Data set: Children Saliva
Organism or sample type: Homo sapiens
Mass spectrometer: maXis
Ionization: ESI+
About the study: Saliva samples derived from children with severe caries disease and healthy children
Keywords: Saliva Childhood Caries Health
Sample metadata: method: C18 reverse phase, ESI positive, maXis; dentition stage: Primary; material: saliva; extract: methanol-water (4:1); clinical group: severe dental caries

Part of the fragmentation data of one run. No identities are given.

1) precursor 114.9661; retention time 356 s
[90.9471] 999
[114.9623] 284

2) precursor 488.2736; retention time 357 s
[157.9864] 291
[177.0880] 688
[207.1001] 999
[253.1419] 575
[283.1511] 624
[284.1541] 377
[315.1769] 749
[359.2033] 558
[369.0780] 294
[401.1893] 302

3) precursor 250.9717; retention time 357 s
[115.9584] 999
[115.9763] 311
[133.9722] 341
[151.9839] 245
[167.9957] 146
[173.0118] 158
[209.9855] 192
[212.1001] 169
[227.9554] 590
[242.0588] 158

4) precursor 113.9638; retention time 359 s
[90.9481] 115
[100.9417] 24
[113.9632] 999

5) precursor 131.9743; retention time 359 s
[90.9037] 999
[109.0318] 624
[110.0132] 409
[111.0166] 580
[112.0161] 439
[113.9639] 848
[116.9731] 390
[121.9646] 507
[124.9632] 395
[126.9369] 263

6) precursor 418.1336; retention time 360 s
[144.9560] 197
[162.9674] 236
[226.9343] 245
[236.9211] 144
[244.9379] 270
[293.1137] 144
[377.1092] 999
[395.1198] 447
[413.1275] 338
[418.1324] 469

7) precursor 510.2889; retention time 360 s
[177.0883] 904
[207.0988] 999
[208.1013] 119
[253.1368] 315
[283.1517] 950
[284.1548] 234
[329.1945] 180
[359.2032] 372
[360.2022] 125
[445.2131] 86

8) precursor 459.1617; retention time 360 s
[208.9173] 282
[249.9458] 270
[295.1360] 332
[377.1041] 999
[379.1082] 272
[395.1146] 873
[413.1263] 448
[418.1322] 954
[419.1347] 317
[436.1421] 389

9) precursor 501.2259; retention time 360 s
[177.0879] 96
[207.0951] 74
[283.1525] 105
[326.2680] 73
[333.0375] 426
[334.0364] 103
[360.2102] 49
[379.1066] 70
[415.1288] 54
[501.2252] 999

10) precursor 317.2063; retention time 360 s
[83.0855] 335
[198.8546] 408
[208.8374] 256
[219.0092] 309
[248.0995] 286
[253.2516] 315
[272.8492] 371
[295.8733] 411
[300.9050] 329
[317.2088] 999

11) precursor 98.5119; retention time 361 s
[77.0017] 145
[78.0009] 162
[78.0710] 51
[81.9996] 194
[82.9968] 303
[87.0036] 999
[89.0006] 129
[90.9475] 219
[96.0110] 155
[96.9996] 86

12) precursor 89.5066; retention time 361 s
[82.9964] 225
[87.0037] 999
[88.0048] 202

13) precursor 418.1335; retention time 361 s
[144.9570] 570
[184.0744] 366
[226.9316] 419
[295.1382] 524
[355.8341] 405
[377.1093] 792
[379.1391] 415
[395.1162] 999
[413.1261] 552
[418.1273] 598

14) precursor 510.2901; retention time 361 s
[177.0882] 643
[207.0998] 999
[208.1159] 133
[253.1345] 223
[283.1483] 928
[284.1550] 167
[329.2044] 143
[359.2056] 289
[360.2074] 312
[420.9901] 189

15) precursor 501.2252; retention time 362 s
[210.9750] 426
[222.0195] 434
[236.8536] 382
[333.0455] 903
[343.1580] 402
[372.2133] 394
[399.0903] 470
[450.8274] 414
[499.1770] 756
[501.2240] 999

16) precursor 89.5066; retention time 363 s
[78.0018] 72
[82.9934] 173
[87.0041] 999
[88.0036] 233

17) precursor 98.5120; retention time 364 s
[77.9983] 305
[81.9331] 78
[87.0039] 999
[96.0126] 191

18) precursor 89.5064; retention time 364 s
[81.9396] 55
[82.9963] 62
[87.0032] 999
[87.1011] 38
[88.0029] 130

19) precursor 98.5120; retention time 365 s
[77.9960] 174
[82.9969] 137
[87.0041] 999
[88.0037] 118
[90.0086] 207
[96.0107] 378

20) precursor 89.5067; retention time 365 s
[77.9990] 219
[78.9989] 65
[81.9324] 59
[83.0011] 80
[87.0042] 999

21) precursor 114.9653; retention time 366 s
[90.9452] 999
[114.9658] 644

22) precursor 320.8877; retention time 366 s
[194.8427] 183
[198.8492] 180
[210.8320] 188
[226.9470] 223
[256.8396] 340
[274.8488] 250
[277.8536] 180
[280.0542] 183
[295.8639] 200
[319.2232] 999

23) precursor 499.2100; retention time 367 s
[187.0215] 73
[286.0503] 73
[308.0361] 60
[331.0234] 568
[332.0253] 102
[333.0189] 156
[462.9943] 53
[474.0890] 53
[495.2299] 63
[499.2091] 999

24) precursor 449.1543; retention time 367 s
[207.0396] 322
[218.9961] 291
[235.0189] 310
[283.1042] 319
[408.1244] 617
[421.1380] 501
[426.1385] 999
[444.1566] 717
[444.1970] 301
[449.1479] 331

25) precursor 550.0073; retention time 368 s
[115.9597] 161
[161.0332] 98
[166.9371] 109
[228.8411] 94
[248.9981] 85
[518.5611] 80
[526.9877] 999
[527.4990] 138
[528.0013] 162
[538.4977] 91

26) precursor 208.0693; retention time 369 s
[76.0795] 498
[109.1035] 505
[116.9872] 426
[128.9992] 387
[134.9505] 422
[148.9675] 577
[167.9830] 442
[168.9579] 999
[170.0314] 541
[194.9704] 545

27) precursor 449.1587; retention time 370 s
[237.0916] 412
[285.1538] 764
[303.1631] 786
[365.0912] 388
[384.1329] 380
[405.1205] 366
[406.1147] 467
[407.1339] 440
[426.1340] 999
[444.1496] 644

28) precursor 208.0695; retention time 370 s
[138.9848] 423
[149.9413] 591
[152.0075] 874
[152.9968] 552
[153.9633] 394
[164.9654] 423
[176.9813] 447
[184.9908] 821
[194.9727] 999
[201.0368] 432

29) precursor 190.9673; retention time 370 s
[95.0840] 237
[113.9651] 205
[121.9691] 252
[125.1296] 308
[131.9592] 258
[149.9382] 999
[150.9417] 387
[167.9554] 709
[168.9458] 551
[185.9644] 205

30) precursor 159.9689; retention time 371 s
[81.0704] 425
[97.9643] 296
[97.9878] 400
[115.9820] 637
[116.9716] 416
[118.9793] 270
[128.9508] 545
[141.9176] 341
[141.9607] 495
[159.9704] 999

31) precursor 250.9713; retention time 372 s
[99.9848] 142
[109.1046] 127
[115.9590] 999
[133.9700] 169
[209.9433] 137
[209.9914] 191
[227.9547] 665
[232.1636] 129
[238.1086] 129
[245.9667] 379

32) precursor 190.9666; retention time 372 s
[95.0835] 222
[107.9320] 231
[109.1028] 510
[113.9624] 999
[123.1207] 203
[131.9783] 304
[148.9485] 256
[149.9416] 857
[150.9344] 302
[154.9867] 706

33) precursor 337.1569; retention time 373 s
[255.1031] 313
[271.0969] 117
[273.1158] 211
[291.1246] 359
[296.1319] 426
[309.1311] 106
[314.1411] 999
[315.1440] 184
[316.1442] 97
[337.1553] 111

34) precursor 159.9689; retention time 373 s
[97.9685] 556
[107.9450] 409
[115.9813] 315
[116.9756] 251
[135.9451] 674
[141.9589] 950
[154.9555] 364
[159.9698] 999

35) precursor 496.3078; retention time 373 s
[206.0987] 245
[255.1019] 631
[274.1352] 230
[314.1434] 364
[315.1438] 211
[455.2797] 439
[456.2924] 318
[473.2923] 999
[474.2963] 286
[489.0339] 215

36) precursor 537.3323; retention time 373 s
[255.1085] 653
[273.1196] 507
[291.1245] 999
[314.1375] 689
[455.2731] 299
[473.2946] 548
[474.2970] 312
[491.2935] 380
[496.3134] 350
[497.3273] 404

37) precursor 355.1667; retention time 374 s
[131.9769] 422
[132.0011] 432
[313.0302] 540
[314.1396] 863
[315.1434] 863
[326.1512] 531
[330.1844] 668
[331.3016] 695
[332.1548] 999
[333.1569] 531

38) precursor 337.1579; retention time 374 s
[212.8285] 155
[255.1010] 340
[266.8671] 174
[271.0968] 158
[277.0103] 209
[291.1252] 521
[292.1293] 311
[296.1311] 422
[314.1406] 999
[335.2504] 165

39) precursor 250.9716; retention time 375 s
[115.9577] 999
[122.9910] 169
[125.1364] 206
[133.9685] 308
[156.9858] 225
[214.0796] 208
[222.9552] 202
[227.9550] 412
[228.9411] 189
[245.9692] 158

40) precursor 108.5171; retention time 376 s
[78.0014] 334
[86.0044] 425
[87.0043] 999
[90.9086] 341
[95.0115] 320

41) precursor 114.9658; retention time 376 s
[90.9476] 999
[105.9548] 428
[108.9475] 362

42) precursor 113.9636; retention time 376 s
[90.9458] 106
[108.9555] 23
[113.9633] 999

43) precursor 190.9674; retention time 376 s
[99.0803] 255
[131.9228] 188
[148.9631] 309
[149.9450] 999
[150.9354] 516
[167.9517] 337
[168.9506] 258
[171.9468] 232
[172.9574] 200
[173.9557] 159

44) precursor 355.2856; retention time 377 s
[100.0665] 431
[111.1153] 339
[123.1226] 366
[159.9675] 560
[171.1013] 431
[177.0334] 343
[195.1797] 423
[314.0699] 446
[331.3039] 576
[355.2892] 999

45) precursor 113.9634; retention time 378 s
[100.9458] 22
[113.9631] 999

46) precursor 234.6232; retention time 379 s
[99.0793] 850
[139.1175] 979
[151.9414] 999
[168.9442] 554
[179.1095] 672
[192.8487] 653
[193.9676] 969
[211.9454] 643
[214.1069] 860
[226.2592] 732

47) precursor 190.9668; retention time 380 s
[121.9630] 343
[149.9398] 999
[149.9877] 236
[150.0648] 260
[150.9373] 437
[151.1660] 55
[167.9487] 586
[168.9509] 489
[187.9527] 128

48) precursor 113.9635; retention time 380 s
[80.9972] 43
[90.9457] 90
[100.9538] 80
[108.9599] 29
[113.9637] 999

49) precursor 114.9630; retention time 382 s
[94.0071] 999
[107.9447] 752

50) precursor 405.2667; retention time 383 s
[85.0974] 240
[95.0487] 306
[97.0635] 999
[102.9838] 372
[120.9938] 444
[129.0346] 289
[201.0587] 330
[267.9008] 245
[387.2587] 931
[388.2643] 319

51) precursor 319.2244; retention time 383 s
[87.0785] 215
[184.8614] 217
[232.8806] 215
[236.8307] 202
[249.0137] 217
[272.8548] 442
[294.0276] 215
[295.8701] 999
[301.0053] 270
[319.2204] 809

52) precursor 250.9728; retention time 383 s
[85.1058] 338
[115.9628] 999
[151.9754] 338
[170.9708] 388
[173.1293] 280
[191.9315] 356
[200.0003] 305
[218.9785] 539
[227.9548] 550
[230.9953] 313

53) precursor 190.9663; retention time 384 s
[133.0976] 166
[135.9347] 208
[144.9846] 172
[149.9389] 999
[150.9309] 390
[150.9604] 221
[154.9916] 182
[167.9471] 252
[176.9439] 130
[190.9653] 195

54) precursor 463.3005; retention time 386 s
[109.1023] 76
[122.0673] 120
[131.0633] 99
[247.9449] 90
[280.9525] 84
[395.1577] 95
[417.1835] 98
[459.4479] 107
[461.2522] 101
[463.3025] 999

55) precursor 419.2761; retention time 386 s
[81.0678] 97
[124.1192] 104
[241.8851] 92
[297.7698] 95
[317.2799] 95
[333.1782] 87
[337.7100] 97
[357.2104] 148
[375.2198] 150
[419.2768] 999

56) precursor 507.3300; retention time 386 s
[174.9070] 140
[262.8784] 186
[335.8013] 113
[348.1288] 169
[383.2872] 133
[396.9484] 117
[400.7794] 116
[490.0992] 118
[492.2669] 109
[507.3271] 999

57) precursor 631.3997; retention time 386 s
[224.1208] 379
[327.1921] 999
[329.1971] 359
[336.7563] 498
[352.1613] 391
[465.1087] 351
[466.3065] 351
[507.0911] 342
[552.5325] 506
[628.9016] 391

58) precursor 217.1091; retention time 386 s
[96.0896] 297
[113.9598] 233
[133.9242] 476
[144.9551] 322
[149.9424] 211
[171.0298] 215
[174.9556] 999
[185.0888] 301
[194.9632] 247
[210.0209] 261

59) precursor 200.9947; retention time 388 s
[109.9509] 186
[112.9543] 178
[128.9510] 373
[131.9318] 173
[146.9606] 248
[158.9587] 335
[159.9675] 999
[165.1322] 158
[176.9615] 499
[177.9815] 536

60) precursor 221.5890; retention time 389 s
[85.1012] 277
[111.1152] 141
[113.9643] 230
[146.9678] 241
[155.9581] 173
[176.9337] 202
[177.1056] 146
[187.9991] 999
[189.0056] 159
[201.9601] 419

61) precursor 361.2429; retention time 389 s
[91.0522] 587
[97.1025] 304
[109.1045] 477
[123.0098] 598
[123.0277] 425
[180.1476] 314
[273.1454] 999
[298.9139] 425
[300.2735] 304
[331.1583] 349

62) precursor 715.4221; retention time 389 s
[206.0880] 330
[349.1210] 333
[369.2048] 999
[370.2065] 901
[371.1910] 411
[371.2099] 379
[373.2058] 323
[403.8810] 330
[445.9138] 333
[673.9678] 320

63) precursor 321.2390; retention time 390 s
[120.9953] 73
[141.0770] 86
[151.0739] 77
[166.8421] 78
[187.1109] 83
[236.8694] 78
[299.1389] 72
[311.1613] 80
[319.2210] 152
[321.2430] 999

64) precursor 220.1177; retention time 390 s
[95.0854] 156
[100.1138] 81
[110.1015] 95
[113.9603] 88
[146.9690] 85
[154.9868] 78
[165.9689] 81
[172.0279] 106
[187.9982] 999
[189.9978] 80

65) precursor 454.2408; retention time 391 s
[187.0278] 230
[240.0447] 137
[262.1016] 134
[268.0465] 200
[286.0527] 829
[295.0232] 126
[301.8387] 126
[405.8621] 145
[434.2103] 138
[454.2469] 999

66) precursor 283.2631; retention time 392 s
[97.1023] 226
[109.1002] 177
[117.9598] 183
[135.1192] 302
[174.9852] 189
[261.8150] 195
[262.1339] 187
[266.2519] 212
[281.2926] 195
[283.2664] 999

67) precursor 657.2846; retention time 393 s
[286.0551] 935
[288.0530] 210
[371.1850] 175
[395.1280] 128
[454.2430] 999
[455.2484] 357
[456.2442] 157
[470.0878] 132
[523.6331] 136
[655.2862] 256

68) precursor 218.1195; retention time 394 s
[97.0658] 213
[109.1031] 362
[113.9636] 999
[121.0900] 183
[125.0934] 196
[131.9730] 632
[158.9300] 169
[176.9542] 160
[187.0003] 207
[195.1694] 179

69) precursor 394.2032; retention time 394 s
[347.1877] 192
[349.1824] 125
[351.1574] 118
[352.1725] 99
[353.1742] 151
[354.1778] 188
[369.1919] 107
[371.1874] 999
[372.1912] 180
[394.1993] 126

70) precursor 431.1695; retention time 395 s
[113.9632] 408
[285.1477] 331
[353.1760] 314
[371.1892] 999
[389.1609] 298
[390.1499] 271
[391.1557] 288
[403.1405] 395
[405.1484] 303
[408.1513] 354

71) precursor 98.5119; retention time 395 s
[82.9968] 256
[87.0032] 999
[90.9494] 152
[96.0077] 206

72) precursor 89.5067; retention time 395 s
[77.9986] 113
[85.9495] 35
[87.0057] 999
[88.0022] 79

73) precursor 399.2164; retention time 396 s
[139.1106] 100
[159.0034] 89
[168.8943] 86
[169.1967] 102
[196.0468] 98
[311.2906] 116
[311.9331] 88
[313.1879] 206
[379.3125] 102
[399.2201] 999

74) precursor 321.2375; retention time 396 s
[135.0567] 106
[182.0199] 125
[213.0370] 111
[236.8359] 108
[256.9695] 116
[280.1609] 136
[290.0182] 105
[297.8598] 137
[319.1893] 105
[321.2408] 999

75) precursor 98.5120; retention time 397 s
[78.0012] 175
[87.0038] 999
[88.0067] 107
[89.9925] 97
[93.9993] 91
[96.0096] 174
[97.0106] 176

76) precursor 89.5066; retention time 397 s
[77.9977] 89
[82.9918] 122
[87.0034] 999
[88.0030] 95

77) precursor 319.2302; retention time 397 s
[111.1143] 224
[133.0332] 379
[151.0426] 390
[169.1949] 481
[236.8355] 292
[241.2142] 485
[277.8631] 235
[295.8699] 222
[313.9788] 248
[319.2300] 999

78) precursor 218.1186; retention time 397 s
[90.9464] 256
[95.0893] 339
[105.0689] 250
[109.0963] 276
[113.9633] 999
[130.9762] 250
[131.9737] 342
[140.0545] 253
[198.1084] 347
[218.1209] 290

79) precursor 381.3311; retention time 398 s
[161.0264] 105
[179.0389] 81
[197.0486] 83
[294.8682] 63
[321.2333] 77
[347.2904] 69
[363.3087] 67
[364.3135] 89
[365.2380] 63
[381.3284] 999

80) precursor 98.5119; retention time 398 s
[77.9989] 592
[82.9952] 251
[86.8981] 162
[87.0039] 999
[90.0092] 188
[90.9585] 213

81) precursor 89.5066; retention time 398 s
[77.9987] 38
[82.9961] 227
[83.9925] 82
[86.0046] 198
[87.0047] 999

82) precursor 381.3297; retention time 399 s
[114.1383] 53
[145.0390] 64
[170.9954] 56
[265.8389] 52
[281.1180] 60
[335.2508] 57
[347.2733] 75
[361.2618] 58
[379.3957] 54
[381.3286] 999

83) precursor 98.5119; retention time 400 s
[77.9977] 524
[87.0052] 999
[88.0035] 179

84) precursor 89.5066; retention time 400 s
[78.0044] 407
[79.0181] 541
[81.9385] 312
[82.9958] 737
[87.0039] 999

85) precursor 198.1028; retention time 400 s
[85.0998] 168
[102.9445] 53
[113.9635] 578
[131.9737] 61
[143.9732] 172
[154.9880] 101
[158.0016] 62
[183.9857] 107
[185.9838] 999
[186.9837] 74

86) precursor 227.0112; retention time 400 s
[92.9450] 81
[105.9376] 85
[113.9638] 502
[114.9697] 94
[131.9732] 82
[162.9694] 138
[185.9846] 999
[204.9645] 85
[222.9998] 82
[227.0099] 185

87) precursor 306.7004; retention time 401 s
[85.1007] 382
[144.9593] 505
[162.9705] 999
[168.1052] 349
[169.1024] 271
[204.9810] 551
[224.0725] 304
[229.0416] 286
[234.9898] 824
[299.1668] 295

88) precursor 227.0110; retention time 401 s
[90.9484] 136
[113.9628] 999
[131.9713] 214
[133.9663] 133
[143.9635] 188
[143.9758] 148
[168.9147] 159
[185.9868] 869
[186.0210] 143
[227.0130] 156

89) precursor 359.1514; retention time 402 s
[129.0310] 107
[130.9483] 123
[146.9738] 187
[151.1445] 107
[175.0795] 93
[185.1488] 101
[190.9629] 999
[206.0693] 102
[231.9818] 89
[299.2610] 110

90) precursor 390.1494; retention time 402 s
[162.9232] 248
[180.9348] 769
[182.9328] 282
[198.9438] 716
[200.9478] 244
[221.9586] 249
[349.1243] 999
[350.1238] 395
[367.1326] 353
[369.1795] 184

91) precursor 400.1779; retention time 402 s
[130.9436] 186
[172.9541] 294
[190.9647] 999
[207.9696] 242
[331.1515] 156
[357.1574] 181
[359.1487] 745
[360.1616] 336
[376.1496] 196
[377.1612] 156

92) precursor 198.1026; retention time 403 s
[111.9860] 221
[113.9645] 712
[127.9755] 201
[156.0750] 215
[158.0085] 221
[158.9503] 177
[172.9542] 235
[175.9862] 224
[176.9709] 340
[185.9806] 999

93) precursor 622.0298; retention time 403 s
[163.0078] 59
[267.9449] 74
[270.9226] 73
[337.2404] 103
[499.3531] 95
[499.3833] 62
[619.3065] 896
[619.4341] 64
[620.3137] 352
[622.0293] 999

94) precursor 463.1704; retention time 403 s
[188.9059] 397
[252.9427] 393
[265.2395] 405
[273.0634] 382
[399.1289] 409
[402.7516] 397
[421.1351] 528
[422.1420] 694
[440.1491] 999
[458.1665] 440

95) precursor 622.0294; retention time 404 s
[269.9441] 77
[291.9402] 92
[343.1916] 420
[344.1924] 109
[413.9800] 73
[539.4232] 80
[540.0121] 158
[619.3051] 236
[620.3095] 98
[622.0285] 999

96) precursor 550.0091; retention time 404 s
[115.9593] 143
[133.9777] 107
[184.9473] 101
[302.2359] 102
[343.2043] 136
[526.9944] 999
[527.4927] 149
[527.9847] 124
[538.4903] 233
[538.9968] 113

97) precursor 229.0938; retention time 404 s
[109.9931] 191
[111.9836] 287
[112.9852] 193
[151.9767] 273
[152.9300] 225
[173.9468] 184
[175.9438] 999
[186.9592] 168
[193.9557] 584
[203.0229] 166

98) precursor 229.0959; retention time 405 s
[111.9819] 162
[114.0479] 172
[114.9726] 258
[175.9459] 999
[176.9471] 188
[186.9248] 172
[187.9785] 154
[193.9590] 209
[216.9797] 250
[223.9824] 156

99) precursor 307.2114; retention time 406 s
[97.0993] 256
[113.9604] 178
[156.1364] 199
[165.1376] 170
[171.0064] 180
[191.1797] 168
[245.9883] 236
[277.9191] 219
[305.2477] 325
[307.2114] 999

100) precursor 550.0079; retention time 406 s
[115.9630] 396
[198.0608] 185
[259.9467] 205
[526.9871] 999
[527.4955] 360
[527.9923] 446
[536.9946] 371
[538.4985] 344
[539.4963] 278
[540.0071] 216

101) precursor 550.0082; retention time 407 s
[107.0863] 472
[115.9648] 568
[229.9243] 290
[248.9109] 306
[306.0759] 310
[521.2450] 431
[526.5084] 303
[526.9886] 983
[528.9983] 619
[538.5106] 999

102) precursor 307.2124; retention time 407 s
[159.9637] 267
[171.0136] 325
[182.8372] 261
[184.9647] 272
[241.9978] 199
[243.9354] 205
[254.8366] 202
[285.8388] 252
[291.2615] 234
[305.2448] 999

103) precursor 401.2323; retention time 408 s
[107.0709] 157
[111.1136] 110
[121.9551] 118
[139.1449] 118
[217.0114] 121
[264.2753] 110
[279.2216] 128
[399.0940] 121
[399.2195] 509
[401.2320] 999

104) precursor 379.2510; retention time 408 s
[175.0418] 999
[193.0539] 421
[219.1245] 211
[271.0975] 217
[299.1278] 211
[328.0150] 190
[332.2058] 168
[333.1688] 408
[347.2272] 193
[356.1891] 440

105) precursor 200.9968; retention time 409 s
[81.0718] 187
[158.9610] 541
[159.9687] 999
[176.9560] 291
[177.9568] 220
[177.9806] 446
[178.9577] 264
[180.9785] 185
[183.1145] 182
[190.9753] 177

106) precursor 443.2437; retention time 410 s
[95.0813] 179
[201.1647] 195
[217.0106] 197
[231.0906] 206
[289.1651] 212
[317.0504] 195
[336.6943] 195
[385.2007] 277
[403.9398] 180
[443.2427] 999

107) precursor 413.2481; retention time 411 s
[128.0528] 82
[156.0487] 100
[202.0541] 173
[220.0609] 102
[227.0473] 111
[245.0541] 107
[368.2249] 92
[369.2340] 84
[386.2364] 999
[387.2348] 142

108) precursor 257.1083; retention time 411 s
[91.0430] 566
[98.9604] 450
[133.0876] 572
[158.9340] 450
[160.9861] 525
[169.1940] 537
[173.0961] 427
[187.0251] 468
[199.0084] 999
[215.9938] 491

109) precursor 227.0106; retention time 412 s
[113.9640] 999
[117.0920] 140
[131.9735] 205
[145.9313] 188
[154.9892] 137
[157.9901] 336
[163.9465] 100
[185.9819] 851
[186.9614] 142
[203.9957] 146

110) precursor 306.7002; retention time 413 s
[85.0933] 590
[107.0542] 436
[206.9967] 569
[224.0814] 489
[235.0202] 500
[241.1203] 999
[252.0568] 611
[259.1348] 590
[260.1417] 462
[285.1523] 787

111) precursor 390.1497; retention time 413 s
[152.9398] 224
[180.9347] 829
[181.9376] 175
[182.9340] 249
[198.9449] 999
[200.9425] 350
[221.9614] 222
[349.1211] 499
[351.1214] 203
[367.1330] 330

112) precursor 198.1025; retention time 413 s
[113.9843] 220
[131.9779] 246
[158.9931] 250
[175.9868] 253
[176.9514] 230
[181.0487] 293
[181.1605] 306
[185.9828] 999
[186.9762] 323
[187.1269] 216

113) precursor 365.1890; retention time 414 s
[279.1030] 174
[281.1165] 357
[283.1339] 573
[299.1299] 264
[301.1443] 999
[302.1479] 181
[319.1549] 724
[324.1605] 396
[342.1717] 783
[365.1920] 164

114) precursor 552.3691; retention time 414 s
[115.9593] 335
[283.1329] 999
[301.1416] 807
[319.1551] 627
[324.1577] 547
[342.1706] 447
[511.3527] 599
[512.3484] 481
[526.9944] 680
[529.3622] 815

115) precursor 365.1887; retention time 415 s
[281.1140] 231
[283.1300] 294
[284.1391] 144
[299.1278] 152
[301.1461] 639
[319.1538] 603
[324.1616] 281
[342.1738] 999
[344.1752] 143
[365.1876] 298

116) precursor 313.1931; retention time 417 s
[117.0106] 142
[145.0066] 999
[145.9827] 91
[147.0020] 129
[170.8796] 105
[249.1062] 97
[254.3013] 106
[264.8862] 108
[311.1457] 124
[313.1953] 961

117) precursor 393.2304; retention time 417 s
[103.9911] 368
[184.0733] 349
[193.0149] 472
[207.0338] 999
[223.1928] 361
[225.0399] 533
[283.1492] 415
[327.1691] 327
[355.3027] 349
[371.1719] 520

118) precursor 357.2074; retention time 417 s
[144.0126] 339
[151.0780] 429
[215.1007] 369
[217.1122] 386
[267.2083] 673
[314.2842] 364
[333.2959] 356
[355.2753] 695
[355.3193] 815
[357.2037] 999
